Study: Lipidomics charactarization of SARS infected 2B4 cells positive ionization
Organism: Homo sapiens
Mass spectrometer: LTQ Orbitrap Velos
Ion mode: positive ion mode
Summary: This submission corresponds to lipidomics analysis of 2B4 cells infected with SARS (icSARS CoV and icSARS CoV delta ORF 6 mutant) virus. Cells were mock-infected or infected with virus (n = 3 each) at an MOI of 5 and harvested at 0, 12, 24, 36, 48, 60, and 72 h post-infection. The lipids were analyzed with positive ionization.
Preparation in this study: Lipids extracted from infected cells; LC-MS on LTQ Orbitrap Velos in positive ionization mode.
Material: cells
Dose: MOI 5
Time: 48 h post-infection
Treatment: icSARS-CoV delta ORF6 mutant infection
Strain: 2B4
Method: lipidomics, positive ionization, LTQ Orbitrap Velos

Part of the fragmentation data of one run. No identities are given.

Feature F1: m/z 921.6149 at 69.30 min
340.0144 : 0.099
347.3961 : 0.027
529.5987 : 0.819
547.5961 : 1.000
548.2560 : 0.032
589.6420 : 0.035
590.7122 : 0.050
591.5616 : 0.026
603.6677 : 0.028
611.6000 : 0.051
617.6602 : 0.045
625.6056 : 0.308
637.7029 : 0.026
638.6304 : 0.058
639.5898 : 0.506
653.6936 : 0.080
904.0452 : 0.069
904.6647 : 0.104

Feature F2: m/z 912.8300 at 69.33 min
283.0169 : 0.106
554.6000 : 0.198
564.6613 : 0.085
565.6351 : 0.098
572.5461 : 0.083
585.6447 : 0.104
606.6525 : 0.139
627.6150 : 0.386
628.6627 : 1.000
629.6177 : 0.101
630.6939 : 0.311
631.5130 : 0.162
652.6523 : 0.398
656.6655 : 0.208
786.8243 : 0.086
828.8116 : 0.071
894.8441 : 0.683
895.8361 : 0.664

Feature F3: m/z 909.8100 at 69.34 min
282.9805 : 0.193
287.0898 : 0.054
564.6417 : 0.048
579.7549 : 0.037
601.5906 : 0.034
624.6165 : 0.062
625.6091 : 0.140
626.5955 : 0.178
627.5978 : 0.292
628.6776 : 0.071
629.5667 : 0.049
649.5733 : 1.000
650.5026 : 0.080
652.0430 : 0.034
652.8272 : 0.051
653.6995 : 0.077
891.5662 : 0.066
892.6045 : 0.117

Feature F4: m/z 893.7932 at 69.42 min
295.2314 : 0.034
313.2306 : 0.142
369.2632 : 0.040
563.5965 : 1.000
577.5526 : 0.030
579.5905 : 0.052
580.5711 : 0.032
592.6033 : 0.057
593.6047 : 0.099
594.6107 : 0.067
611.5709 : 0.457
619.6170 : 0.039
620.6020 : 0.035
637.6127 : 0.063
651.5781 : 0.247
653.6102 : 0.156
875.8645 : 0.087
876.8540 : 0.042

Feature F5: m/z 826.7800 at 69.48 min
523.5110 : 0.034
524.5274 : 0.104
525.5256 : 0.089
551.5954 : 0.290
552.5698 : 0.963
553.5260 : 1.000
554.2519 : 0.046
579.5794 : 0.021
580.5865 : 0.083
581.5753 : 0.104

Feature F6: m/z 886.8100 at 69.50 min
282.9978 : 0.045
537.5916 : 0.101
538.5869 : 0.268
539.5775 : 0.228
564.5733 : 0.040
565.5878 : 0.048
587.5833 : 0.035
602.5851 : 0.061
603.6323 : 0.041
604.6163 : 0.051
612.6176 : 0.126
613.6118 : 0.123
626.5743 : 0.052
627.6800 : 0.086
629.5842 : 0.052
631.6473 : 0.063
868.8404 : 0.111
869.8341 : 1.000

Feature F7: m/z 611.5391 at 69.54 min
155.1487 : 0.127
183.0998 : 0.097
199.0830 : 0.105
213.1095 : 0.099
225.1499 : 0.311
263.2926 : 0.168
281.1923 : 0.778
295.2077 : 1.000
297.2975 : 0.125
311.2668 : 0.131
313.2655 : 0.191
329.1924 : 0.100
351.2443 : 0.135
355.0692 : 0.216
356.0381 : 0.289
369.2556 : 0.800
371.2665 : 0.379
593.5745 : 0.301

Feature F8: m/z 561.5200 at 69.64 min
121.0433 : 0.075
123.1263 : 0.077
135.0369 : 0.129
149.0832 : 0.142
151.0523 : 0.063
163.0604 : 0.100
165.1391 : 0.058
177.1812 : 0.071
191.1535 : 0.092
219.1829 : 0.106
233.2695 : 0.067
237.2549 : 0.149
263.2682 : 0.076
279.2438 : 0.061
289.3239 : 0.382
295.2631 : 0.106
307.2789 : 1.000
543.5573 : 0.208

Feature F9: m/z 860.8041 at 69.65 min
95.0857 : 0.059
109.1014 : 0.049
125.0000 : 0.041
184.0733 : 1.000
185.0767 : 0.218
186.0788 : 0.063
187.8328 : 0.034
217.9604 : 0.033
229.7830 : 0.035
236.0269 : 0.054
283.0183 : 0.200
356.3510 : 0.033
360.6887 : 0.040
439.2274 : 0.040
662.8916 : 0.033
735.8008 : 0.051
793.1245 : 0.041
840.7498 : 0.038

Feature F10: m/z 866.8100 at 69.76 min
551.5700 : 0.089
552.5753 : 0.212
553.5723 : 0.212
564.5892 : 0.239
565.5759 : 0.411
566.5904 : 0.549
567.5701 : 0.559
577.6073 : 0.146
578.5878 : 0.540
579.5867 : 0.652
580.5951 : 0.125
581.6080 : 0.107
591.5869 : 0.201
592.6128 : 0.797
593.6049 : 1.000
606.6120 : 0.087
607.6141 : 0.121
849.8442 : 0.237

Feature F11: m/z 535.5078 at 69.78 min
121.0528 : 0.151
123.0812 : 0.172
135.0798 : 0.179
137.0877 : 0.145
149.1063 : 0.150
163.1424 : 0.114
191.1842 : 0.116
219.2197 : 0.156
225.2016 : 0.155
237.2574 : 0.182
255.2200 : 0.165
263.2680 : 0.132
281.1938 : 0.395
289.3000 : 0.566
299.2448 : 0.120
307.3203 : 1.000
517.5418 : 0.128
519.1699 : 0.155

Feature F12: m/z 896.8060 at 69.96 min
530.5249 : 0.047
549.5641 : 0.047
551.6099 : 1.000
599.6135 : 0.084
601.5858 : 0.050
609.6840 : 0.095
611.6298 : 0.142
612.6036 : 0.113
613.6523 : 0.098
614.6625 : 0.220
623.5674 : 0.131
625.6473 : 0.110
626.6672 : 0.063
627.7129 : 0.078
639.6137 : 0.115
640.7238 : 0.073
878.9819 : 0.068
879.8792 : 0.531

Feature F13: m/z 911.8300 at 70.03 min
283.0166 : 0.112
579.7143 : 0.105
599.5488 : 0.119
600.5662 : 0.402
601.5614 : 0.374
605.6417 : 0.058
606.6315 : 0.104
607.6891 : 0.084
625.5710 : 0.081
626.5733 : 0.300
627.5898 : 0.621
628.5767 : 0.687
629.5875 : 1.000
651.6244 : 0.338
653.7143 : 0.103
654.6177 : 0.284
655.6074 : 0.408
893.9756 : 0.097

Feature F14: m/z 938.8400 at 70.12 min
313.2355 : 0.093
369.3353 : 0.078
591.6542 : 0.100
592.6627 : 0.323
593.6674 : 0.278
607.6451 : 0.099
608.6687 : 0.139
626.6401 : 0.093
627.6606 : 0.158
628.6560 : 0.119
653.5568 : 0.190
654.6620 : 0.449
655.5906 : 0.242
656.6132 : 0.173
678.5909 : 0.112
920.8125 : 0.236
921.8871 : 0.729
938.8478 : 1.000

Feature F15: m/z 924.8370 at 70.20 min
313.0606 : 0.054
577.7061 : 0.328
579.6367 : 0.383
596.1969 : 0.115
597.1610 : 0.104
603.5701 : 0.070
625.5939 : 0.101
639.9644 : 0.048
641.8000 : 0.096
642.7254 : 0.169
651.6530 : 0.131
653.6074 : 0.071
839.8773 : 0.061
856.6674 : 0.048
906.3774 : 0.527
907.6416 : 1.000
908.2921 : 0.053
924.8272 : 0.784

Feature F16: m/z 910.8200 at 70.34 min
159.8930 : 0.135
162.8652 : 0.142
194.0156 : 0.122
283.0183 : 0.428
600.5042 : 0.161
601.3019 : 0.130
603.5358 : 0.267
604.5352 : 0.544
605.5533 : 0.449
606.5525 : 0.894
625.5197 : 0.330
626.5161 : 0.743
627.5291 : 0.472
628.5333 : 1.000
743.9785 : 0.131
883.0733 : 0.127

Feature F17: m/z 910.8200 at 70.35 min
565.6351 : 0.084
599.5220 : 0.068
600.5372 : 0.112
604.6617 : 0.069
605.6417 : 0.043
606.6783 : 0.101
625.5767 : 0.302
626.5547 : 0.624
627.5759 : 0.475
628.5818 : 1.000
650.6190 : 0.077
653.6351 : 0.069
654.5983 : 0.108
892.5623 : 0.025
893.9227 : 0.061

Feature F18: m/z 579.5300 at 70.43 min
123.0232 : 0.119
125.0620 : 0.050
137.0713 : 0.138
139.0415 : 0.036
151.0956 : 0.102
165.1165 : 0.088
179.1588 : 0.038
221.1931 : 0.100
239.1909 : 1.000
240.2092 : 0.108
247.2222 : 0.047
248.2442 : 0.048
249.2235 : 0.146
265.2474 : 0.137
266.2228 : 0.187
267.2448 : 0.713
322.2880 : 0.050
323.3480 : 0.048

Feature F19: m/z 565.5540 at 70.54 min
123.1306 : 0.199
127.0728 : 0.206
141.0525 : 0.265
155.1250 : 0.316
169.1502 : 0.323
183.1398 : 0.289
197.2102 : 0.209
225.2257 : 0.377
239.1971 : 0.686
253.2327 : 0.853
263.2616 : 0.269
267.2563 : 0.172
281.3127 : 0.841
297.2534 : 0.401
309.2815 : 1.000
325.2686 : 0.234
547.4540 : 0.393
548.4113 : 0.162

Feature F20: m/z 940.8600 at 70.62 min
351.3091 : 0.059
591.6874 : 0.058
592.6619 : 0.133
593.6975 : 0.122
612.6094 : 0.074
613.7095 : 0.228
639.6534 : 0.056
641.7285 : 0.090
655.6396 : 0.063
656.6278 : 0.206
657.7000 : 0.059
658.6333 : 0.082
659.6919 : 0.306
684.8161 : 0.065
922.8992 : 0.317
923.9458 : 1.000
924.7361 : 0.052
940.8461 : 0.491

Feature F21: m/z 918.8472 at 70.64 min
549.4644 : 0.033
563.5318 : 0.080
577.5297 : 0.347
591.5583 : 0.486
603.5675 : 0.118
605.5763 : 0.691
617.5798 : 0.551
619.5924 : 1.000
631.5803 : 0.208
633.7037 : 0.084
645.6188 : 0.417
647.6890 : 0.031
659.6464 : 0.034
673.6186 : 0.033
901.8741 : 0.399
918.8386 : 0.735

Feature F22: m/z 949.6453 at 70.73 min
339.9708 : 0.118
347.4056 : 0.026
475.4270 : 0.021
557.6299 : 0.877
575.6822 : 1.000
599.6100 : 0.021
604.7476 : 0.020
617.6345 : 0.022
625.6776 : 0.047
639.6471 : 0.069
653.6851 : 0.040
665.6343 : 0.036
667.5804 : 0.156
681.6947 : 0.027
932.0042 : 0.044
932.8197 : 0.081

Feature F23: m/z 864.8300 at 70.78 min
509.2789 : 0.073
537.7092 : 0.049
551.6069 : 0.164
563.5421 : 0.388
564.6081 : 0.132
565.6230 : 0.721
577.5268 : 0.637
578.5476 : 0.036
579.6635 : 0.236
583.4944 : 0.049
590.6632 : 0.218
591.6365 : 1.000
593.5784 : 0.079
605.6283 : 0.123
782.6961 : 0.041
846.3625 : 0.095
847.7853 : 0.559
864.8198 : 0.216

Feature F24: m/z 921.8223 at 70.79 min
295.1957 : 0.023
313.2402 : 0.130
369.2275 : 0.057
371.3109 : 0.029
591.6277 : 1.000
611.6816 : 0.071
619.7515 : 0.021
620.6840 : 0.028
621.6286 : 0.042
622.7303 : 0.030
637.7324 : 0.035
639.6161 : 0.442
651.5834 : 0.234
653.6891 : 0.129
665.6935 : 0.024
667.7512 : 0.020
903.9276 : 0.096

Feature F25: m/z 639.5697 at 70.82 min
183.1802 : 0.152
213.1869 : 0.124
253.2263 : 0.437
283.2388 : 0.961
284.2196 : 0.277
291.2820 : 0.198
295.2136 : 0.707
309.2653 : 0.560
311.2596 : 1.000
312.2622 : 0.314
313.2252 : 0.248
329.2874 : 0.126
351.2318 : 0.120
353.3700 : 0.197
369.2599 : 0.705
371.3662 : 0.345
621.5344 : 0.444
622.6285 : 0.240

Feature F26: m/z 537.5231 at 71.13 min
99.0824 : 0.133
113.0914 : 0.097
123.1580 : 0.074
127.0920 : 0.137
141.1327 : 0.216
155.0972 : 0.286
169.1074 : 0.271
183.1723 : 0.199
225.2195 : 0.412
239.2076 : 0.238
281.2034 : 1.000
282.1196 : 0.076
297.2724 : 0.345
309.3351 : 0.062
504.1381 : 0.090
519.6538 : 0.213
520.2728 : 0.306
521.1989 : 0.059

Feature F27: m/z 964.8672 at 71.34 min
597.6089 : 0.166
598.5287 : 0.179
600.5636 : 0.104
619.6382 : 0.685
625.5430 : 0.147
626.6058 : 0.446
627.6772 : 0.091
628.6752 : 0.069
653.5618 : 0.112
654.6596 : 0.253
679.6775 : 0.123
680.7565 : 0.121
681.6293 : 0.418
682.6474 : 1.000
707.7226 : 0.108
708.6901 : 0.164
710.6342 : 0.152
947.8661 : 0.444

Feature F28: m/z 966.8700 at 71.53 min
313.2455 : 0.061
617.7631 : 0.089
619.7205 : 0.181
620.7106 : 0.375
621.7455 : 0.399
635.7927 : 0.134
636.6865 : 0.099
638.5242 : 0.092
639.5071 : 0.060
681.7636 : 0.079
682.6022 : 0.103
684.7657 : 0.072
709.8307 : 0.064
710.7546 : 0.128
881.8427 : 0.103
906.5505 : 0.074
948.7889 : 0.212
949.9279 : 1.000

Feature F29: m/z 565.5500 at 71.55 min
127.1343 : 0.452
151.1528 : 0.222
155.1284 : 0.436
183.1062 : 0.548
197.1466 : 0.453
211.2126 : 0.188
225.2449 : 0.350
239.2845 : 0.513
253.2783 : 1.000
263.3040 : 0.222
267.2221 : 0.237
281.2400 : 0.977
291.2873 : 0.825
297.2862 : 0.885
308.8100 : 0.294
325.3348 : 0.262
547.6002 : 0.507
548.5009 : 0.504

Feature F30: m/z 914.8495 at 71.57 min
283.0122 : 0.282
581.9168 : 0.177
602.6071 : 0.369
603.8230 : 0.304
604.6286 : 0.186
608.6088 : 0.181
609.8153 : 0.220
628.5338 : 0.935
629.5790 : 0.986
630.6409 : 0.914
631.6981 : 0.304
632.6138 : 0.504
656.6202 : 0.174
657.7499 : 0.973
658.6871 : 0.648
686.7373 : 0.198
896.8447 : 0.480
897.9477 : 1.000

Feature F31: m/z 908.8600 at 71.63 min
551.6221 : 0.038
552.5684 : 0.067
553.5580 : 0.060
577.6131 : 0.037
578.5874 : 0.147
579.6172 : 0.222
580.5873 : 0.205
581.6151 : 0.211
605.6158 : 0.228
606.6000 : 0.851
607.6116 : 1.000
608.6378 : 0.321
609.6188 : 0.319
633.6659 : 0.081
634.6401 : 0.307
635.6301 : 0.382
891.8644 : 0.192
908.8503 : 0.082

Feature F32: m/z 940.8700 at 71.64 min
503.4604 : 0.050
591.6805 : 0.118
594.6514 : 0.094
595.6118 : 0.067
619.6423 : 0.055
628.6237 : 0.064
629.6785 : 0.086
641.7790 : 0.145
655.7569 : 0.103
656.7199 : 0.190
657.6727 : 0.186
658.6144 : 0.066
659.5250 : 0.107
674.3962 : 0.052
684.7954 : 0.071
856.0030 : 0.058
922.7067 : 0.194
923.9838 : 1.000

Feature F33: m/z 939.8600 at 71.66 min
593.7011 : 0.219
594.6473 : 0.389
625.5751 : 0.040
626.6794 : 0.084
627.6003 : 0.041
628.5943 : 0.083
629.7335 : 0.096
634.6522 : 0.033
638.5891 : 0.044
653.6725 : 0.042
654.6748 : 0.120
655.6375 : 0.135
656.6125 : 0.129
657.6281 : 0.165
679.6824 : 0.032
682.6917 : 0.039
922.9434 : 0.476
939.8567 : 1.000

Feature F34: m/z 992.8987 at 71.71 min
341.2865 : 0.039
625.5869 : 0.043
635.6008 : 0.158
645.7758 : 0.365
647.7437 : 0.041
652.5976 : 0.038
661.7006 : 0.040
663.8136 : 0.038
664.4809 : 0.046
685.2888 : 0.044
693.7245 : 0.136
719.7569 : 0.099
736.8450 : 0.069
907.7211 : 0.097
949.4054 : 0.057
974.9830 : 0.115
976.0008 : 1.000
976.9677 : 0.039

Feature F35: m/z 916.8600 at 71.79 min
566.6378 : 0.235
587.7264 : 0.420
589.7119 : 0.280
603.6112 : 0.679
604.5846 : 0.547
606.5345 : 0.229
608.6653 : 0.262
617.6813 : 0.783
631.6726 : 0.379
633.7004 : 0.462
634.6400 : 0.952
642.6238 : 0.215
659.8230 : 0.261
660.7881 : 0.762
661.7112 : 0.312
881.4139 : 0.246
899.0733 : 0.592
899.9700 : 1.000

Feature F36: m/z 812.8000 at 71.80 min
120.9662 : 0.138
146.9819 : 0.095
184.0733 : 1.000
185.0771 : 0.092
192.8745 : 0.064
207.9985 : 0.205
225.1011 : 0.063
236.0288 : 0.088
239.2858 : 0.070
283.8333 : 0.079
336.4112 : 0.079
338.7373 : 0.070
344.1674 : 0.070
382.1163 : 0.063
419.0105 : 0.068
434.2424 : 0.062
603.2142 : 0.073
652.1311 : 0.063

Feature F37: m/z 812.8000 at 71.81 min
184.0646 : 0.359
236.1586 : 0.192
475.4589 : 0.201
483.4557 : 0.097
537.4501 : 0.130
538.5900 : 0.460
539.5874 : 0.606
553.6338 : 0.121
567.6189 : 0.183
585.5223 : 0.142
605.6452 : 0.155
627.5817 : 1.000
632.7333 : 0.124
725.6375 : 0.168
753.6251 : 0.248
777.8118 : 0.251
795.1948 : 0.471
795.9363 : 0.238

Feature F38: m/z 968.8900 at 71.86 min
619.8110 : 0.095
620.7098 : 0.108
621.7406 : 0.158
639.5572 : 0.075
640.5316 : 0.295
641.5733 : 0.240
659.5053 : 0.055
665.7204 : 0.091
669.7114 : 0.102
684.7910 : 0.092
687.7354 : 0.136
701.6624 : 0.053
715.7352 : 0.059
886.4280 : 0.069
908.5446 : 0.067
918.0446 : 0.063
950.9303 : 0.246
952.0257 : 1.000

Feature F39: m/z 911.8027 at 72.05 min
282.9592 : 0.063
577.5861 : 0.024
579.6661 : 0.032
599.5336 : 0.221
601.5669 : 0.110
605.6767 : 0.130
607.6403 : 0.044
627.5901 : 1.000
628.5166 : 0.028
629.5980 : 0.409
633.6875 : 0.026
641.6514 : 0.028
651.5177 : 0.243
655.6058 : 0.236
657.5535 : 0.047
893.7702 : 0.040

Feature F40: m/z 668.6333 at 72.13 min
283.2603 : 1.000
284.2851 : 0.076
295.2910 : 0.118
296.3568 : 0.060
311.3126 : 0.808
312.3273 : 0.107
369.4147 : 0.240
370.3616 : 0.061
386.4331 : 0.094
395.4734 : 0.075
416.4066 : 0.108
544.4765 : 0.141
584.9807 : 0.067
624.3729 : 0.061
650.7211 : 0.929
651.6622 : 0.163
659.9713 : 0.130
668.6398 : 0.569

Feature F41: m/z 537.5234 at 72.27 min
113.1136 : 0.079
127.1434 : 0.117
137.0828 : 0.078
141.1413 : 0.188
155.1207 : 0.206
169.1905 : 0.167
183.1843 : 0.110
225.2057 : 0.519
239.1876 : 0.244
281.1925 : 1.000
282.1388 : 0.145
297.2020 : 0.283
299.2704 : 0.077
309.3371 : 0.127
504.1740 : 0.234
519.5940 : 0.494
520.2593 : 0.609
521.1876 : 0.216

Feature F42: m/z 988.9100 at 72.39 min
577.6700 : 0.071
578.7292 : 0.061
603.5989 : 0.144
604.5872 : 0.511
605.6567 : 0.382
606.5938 : 0.067
607.6862 : 0.060
632.6050 : 0.058
660.7483 : 0.073
661.6962 : 0.071
686.6908 : 0.083
687.7151 : 0.312
688.7000 : 0.743
689.7033 : 1.000
715.7548 : 0.081
716.7703 : 0.063
717.8379 : 0.063
971.9846 : 0.569

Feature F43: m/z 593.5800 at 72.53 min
141.1440 : 0.334
155.1917 : 0.382
169.2156 : 0.396
183.0582 : 0.260
197.2197 : 0.351
253.2656 : 0.385
254.3105 : 0.215
267.2401 : 0.264
281.3370 : 0.280
309.2957 : 1.000
310.3473 : 0.471
311.3304 : 0.215
323.2953 : 0.198
327.3831 : 0.199
337.3522 : 0.330
575.5853 : 0.437
576.4501 : 0.248
585.1930 : 0.364

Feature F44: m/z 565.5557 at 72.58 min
113.1022 : 0.137
127.0516 : 0.187
141.0607 : 0.213
155.1236 : 0.234
169.1272 : 0.259
183.1185 : 0.253
197.1537 : 0.250
211.1816 : 0.081
225.2483 : 0.093
239.1729 : 0.230
253.2200 : 0.606
257.3023 : 0.075
267.3282 : 0.096
281.2440 : 0.228
291.2969 : 0.421
297.2521 : 0.334
309.3018 : 1.000
325.4026 : 0.084

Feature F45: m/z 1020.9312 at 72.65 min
651.6386 : 0.042
663.7684 : 0.257
673.7824 : 0.447
675.8498 : 0.024
719.7046 : 0.021
721.7404 : 0.244
735.7111 : 0.024
766.7324 : 0.024
894.0180 : 0.022
925.0190 : 0.024
935.8296 : 0.074
978.7980 : 0.033
1003.0132 : 0.093
1004.0556 : 1.000

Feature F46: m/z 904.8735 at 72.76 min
286.9611 : 0.021
575.5344 : 0.021
577.5417 : 0.262
579.5402 : 0.028
603.6071 : 0.614
604.6978 : 0.128
605.6153 : 1.000
606.4062 : 0.030
607.6730 : 0.039
631.5695 : 0.170
633.7989 : 0.041
645.5689 : 0.028
768.6661 : 0.020
819.6673 : 0.054
887.2370 : 0.056
887.9341 : 0.325

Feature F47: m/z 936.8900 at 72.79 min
550.5388 : 0.140
551.5543 : 0.252
552.5652 : 0.327
553.5557 : 0.262
578.5724 : 0.252
579.5878 : 0.251
580.5831 : 0.144
581.6244 : 0.140
607.6088 : 0.182
634.6381 : 0.316
635.6630 : 0.441
636.6586 : 0.323
637.6680 : 0.368
661.7004 : 0.161
662.6951 : 0.612
663.6746 : 1.000
691.7753 : 0.162
919.9080 : 0.281

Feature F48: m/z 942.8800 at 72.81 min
573.6934 : 0.236
575.5956 : 0.240
593.7002 : 0.380
600.6321 : 0.217
601.5838 : 0.455
629.6524 : 0.172
630.7255 : 0.183
635.6468 : 0.171
657.6116 : 0.323
659.7734 : 0.491
660.6832 : 0.280
684.7164 : 0.471
685.6766 : 0.993
686.8273 : 0.580
806.6395 : 0.286
857.8663 : 0.185
924.7939 : 0.207
926.0329 : 1.000

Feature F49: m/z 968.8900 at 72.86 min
600.6401 : 0.073
619.7446 : 0.092
621.6168 : 0.059
622.7356 : 0.128
623.7526 : 0.170
640.4279 : 0.236
647.7551 : 0.053
683.6832 : 0.078
684.8432 : 0.056
685.7036 : 0.136
686.7842 : 0.055
695.6680 : 0.087
711.7286 : 0.075
883.7906 : 0.048
909.6812 : 0.065
950.7729 : 0.268
952.0290 : 0.606
968.8832 : 1.000

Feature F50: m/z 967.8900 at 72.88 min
575.6218 : 0.121
598.5790 : 0.142
599.6149 : 0.177
621.7849 : 0.323
622.6648 : 1.000
626.5997 : 0.181
627.6128 : 0.185
629.6578 : 0.155
640.4164 : 0.189
666.8448 : 0.141
682.5894 : 0.191
683.7267 : 0.284
684.6774 : 0.305
685.6641 : 0.491
711.8553 : 0.237
886.0677 : 0.149
949.8043 : 0.199
950.8726 : 0.825

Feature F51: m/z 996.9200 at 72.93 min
351.3336 : 0.142
627.5690 : 0.047
628.7271 : 0.050
647.7502 : 0.082
648.6926 : 0.186
649.7217 : 0.106
669.6556 : 0.289
675.9050 : 0.062
685.6333 : 0.038
687.5114 : 0.042
715.5342 : 0.186
723.7589 : 0.106
741.7711 : 0.059
743.8193 : 0.055
911.8545 : 0.109
947.9243 : 0.038
978.7365 : 0.179
979.9798 : 1.000

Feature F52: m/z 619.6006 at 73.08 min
135.0209 : 0.065
137.1126 : 0.041
149.1479 : 0.043
151.1107 : 0.040
165.1959 : 0.088
193.2261 : 0.040
219.1436 : 0.084
233.2113 : 0.080
251.1661 : 0.041
261.2527 : 0.085
275.3400 : 0.053
281.3509 : 0.045
307.3008 : 0.038
345.3490 : 0.512
363.3452 : 1.000
373.4334 : 0.234
391.4064 : 0.384
601.6616 : 0.070

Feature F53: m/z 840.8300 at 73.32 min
505.3484 : 0.165
538.6415 : 0.207
552.5923 : 0.117
553.5469 : 0.233
559.6559 : 0.263
563.6501 : 0.125
565.6771 : 0.253
566.6033 : 0.738
567.6819 : 1.000
581.5787 : 0.162
585.6470 : 0.234
655.7177 : 0.517
780.8475 : 0.115
781.7545 : 0.175
782.7427 : 0.274
805.7844 : 0.114
823.0576 : 0.323
823.8110 : 0.352

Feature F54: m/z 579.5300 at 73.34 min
123.1106 : 0.119
125.1323 : 0.045
137.0823 : 0.135
139.1472 : 0.049
165.0827 : 0.117
179.1489 : 0.045
221.1533 : 0.099
239.1828 : 1.000
249.2172 : 0.134
265.2513 : 0.046
266.2712 : 0.075
267.2368 : 0.800
323.3084 : 0.040
327.0541 : 0.051
453.2883 : 0.083
561.5257 : 0.131
562.4583 : 0.058
570.8904 : 0.101

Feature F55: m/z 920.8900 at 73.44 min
311.3105 : 0.349
565.6198 : 0.306
577.5154 : 0.236
591.6807 : 0.251
605.7093 : 0.257
619.6360 : 0.465
621.5303 : 1.000
636.6214 : 0.480
639.6072 : 0.223
647.7977 : 0.741
649.6458 : 0.463
660.6789 : 0.283
664.4813 : 0.437
681.3539 : 0.280
773.1985 : 0.220
784.6335 : 0.397
902.7944 : 0.538
903.7728 : 0.282

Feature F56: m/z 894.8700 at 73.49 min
537.6120 : 0.088
551.5358 : 0.293
565.5673 : 0.529
566.5366 : 0.095
579.5981 : 0.117
593.5693 : 0.534
594.7491 : 0.070
607.5838 : 0.361
613.6024 : 0.097
619.6856 : 0.059
620.7107 : 0.158
621.6402 : 1.000
635.7410 : 0.232
649.6923 : 0.119
810.7569 : 0.063
876.7925 : 0.155
877.8869 : 0.304
894.8699 : 0.273

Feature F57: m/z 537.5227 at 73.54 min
99.0625 : 0.124
127.0934 : 0.091
137.1245 : 0.068
141.1398 : 0.149
155.1823 : 0.128
183.2031 : 0.101
225.2230 : 0.327
239.1817 : 0.282
257.2304 : 0.090
281.1923 : 0.973
282.1734 : 0.089
297.3093 : 0.357
299.3085 : 0.077
504.1843 : 0.182
505.1660 : 0.082
518.5840 : 0.068
519.9690 : 1.000
521.0417 : 0.166

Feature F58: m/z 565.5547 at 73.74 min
127.1019 : 0.210
137.1313 : 0.076
141.1248 : 0.213
155.1275 : 0.289
169.1472 : 0.311
183.1608 : 0.291
197.1646 : 0.265
225.2054 : 0.279
239.2689 : 0.258
253.2365 : 0.511
263.2798 : 0.098
267.2166 : 0.102
281.2654 : 0.611
291.2931 : 0.423
299.3257 : 0.094
309.2602 : 1.000
325.3838 : 0.209
547.6741 : 0.176

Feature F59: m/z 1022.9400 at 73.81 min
611.6487 : 0.030
628.5257 : 0.036
639.7188 : 0.049
653.6821 : 0.034
654.7062 : 0.061
664.8384 : 0.087
665.7043 : 0.080
675.7443 : 0.380
677.7775 : 0.042
712.7712 : 0.040
724.5164 : 0.034
735.7836 : 0.050
737.6942 : 0.043
739.7361 : 0.064
749.7468 : 0.038
937.9529 : 0.056
1005.1616 : 0.078
1006.0413 : 1.000

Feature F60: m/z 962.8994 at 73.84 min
549.5297 : 0.056
551.5361 : 0.155
577.5970 : 0.801
579.5872 : 0.201
605.5911 : 0.063
635.6799 : 0.044
661.6923 : 0.260
663.7131 : 0.750
689.7178 : 1.000
691.7144 : 0.022
717.8213 : 0.058
945.9835 : 0.134
